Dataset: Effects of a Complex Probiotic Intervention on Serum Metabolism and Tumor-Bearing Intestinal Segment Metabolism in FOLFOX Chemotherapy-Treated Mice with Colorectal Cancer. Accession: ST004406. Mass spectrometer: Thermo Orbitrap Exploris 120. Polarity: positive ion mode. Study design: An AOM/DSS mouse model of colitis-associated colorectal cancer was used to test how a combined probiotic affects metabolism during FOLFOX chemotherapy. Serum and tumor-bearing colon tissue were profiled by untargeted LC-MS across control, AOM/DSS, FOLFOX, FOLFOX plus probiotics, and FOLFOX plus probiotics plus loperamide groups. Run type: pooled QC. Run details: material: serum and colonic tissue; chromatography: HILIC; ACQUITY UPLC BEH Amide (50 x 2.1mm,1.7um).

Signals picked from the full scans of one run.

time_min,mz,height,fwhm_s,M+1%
0.76,770.480,3.5e5,16,-
0.76,511.303,3.5e5,17,-
0.76,423.275,3.2e5,11,-
0.76,252.126,2.9e5,6,-
0.76,611.185,2.8e5,52,-
0.76,306.124,2.7e5,28,-
0.76,251.077,2.3e5,3,-
0.76,482.405,2.3e5,50,-
0.76,544.340,2.1e5,22,-
0.76,712.454,1.9e5,8,-
0.76,482.293,1.8e5,8,-
0.76,161.044,1.7e5,4,-
0.76,171.055,1.6e5,11,-
0.76,246.097,1.6e5,3,-
0.76,162.055,1.4e5,24,-
0.77,167.081,5.2e5,27,-
0.77,181.097,3.8e5,5,-
0.77,245.095,3.3e5,5,-
0.77,100.076,3.1e5,36,-
0.77,797.081,1.6e5,5,-
0.78,272.186,5.4e5,13,-
0.78,509.287,4.6e5,19,-
0.78,286.100,3.0e5,11,-
0.78,344.316,3.0e5,4,-
0.78,207.076,2.8e5,19,-
0.78,491.277,2.6e5,18,-
0.78,517.331,2.1e5,12,-
0.78,174.079,2.0e5,15,-
0.78,475.282,2.0e5,13,-
0.78,72.044,1.9e5,25,-
0.78,102.055,1.8e5,30,-
0.80,500.304,5.5e5,11,-
0.80,242.175,5.3e5,7,-
0.80,172.087,5.1e5,31,-
0.80,767.540,4.4e5,15,-
0.80,84.044,3.2e5,31,-
0.80,818.593,2.5e5,5,-
0.80,881.505,2.2e5,23,-
0.80,487.299,2.1e5,16,-
0.80,211.119,2.0e5,3,-
